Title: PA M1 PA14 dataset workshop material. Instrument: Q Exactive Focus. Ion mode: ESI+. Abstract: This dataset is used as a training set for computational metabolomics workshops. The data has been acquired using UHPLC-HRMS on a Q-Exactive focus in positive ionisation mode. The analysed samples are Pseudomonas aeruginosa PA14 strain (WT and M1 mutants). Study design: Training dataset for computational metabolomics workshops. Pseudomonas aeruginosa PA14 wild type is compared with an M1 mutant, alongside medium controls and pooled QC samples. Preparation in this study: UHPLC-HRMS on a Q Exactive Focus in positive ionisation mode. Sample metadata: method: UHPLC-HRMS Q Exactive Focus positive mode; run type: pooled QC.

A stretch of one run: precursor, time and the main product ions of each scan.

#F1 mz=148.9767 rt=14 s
strong (>30%): 80.9483
medium (5-30%): 84.0813 85.0481 132.0906
weak (<5%): 85.0847 86.0879 90.9771 127.0272 128.8684 138.1422

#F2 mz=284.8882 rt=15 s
strong (>30%): 164.9297
medium (5-30%): 80.9484 180.9035 266.8775
weak (<5%): 90.9770 238.8615 284.8882

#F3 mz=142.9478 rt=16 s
strong (>30%): 97.0763 124.9374 142.9478
medium (5-30%): 70.0658

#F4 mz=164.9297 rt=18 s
strong (>30%): 62.9825 164.9298

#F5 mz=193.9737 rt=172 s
strong (>30%): 135.0441
medium (5-30%): 58.0660 107.0493
weak (<5%): 130.0167

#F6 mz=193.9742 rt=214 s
strong (>30%): 135.0444
medium (5-30%): 58.0662 107.0499
weak (<5%): 130.0171

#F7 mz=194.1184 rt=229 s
strong (>30%): 135.0448 194.1185
medium (5-30%): 58.0663
weak (<5%): 107.0499 130.0173

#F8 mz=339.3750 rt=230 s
strong (>30%): 72.0820 322.3483 339.3749

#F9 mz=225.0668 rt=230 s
strong (>30%): 207.0564 225.0669
medium (5-30%): 179.0612
weak (<5%): 197.0720

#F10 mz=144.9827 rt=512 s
strong (>30%): 121.9666
medium (5-30%): 62.9301 100.0764
weak (<5%): 100.1128 103.9560 144.9825
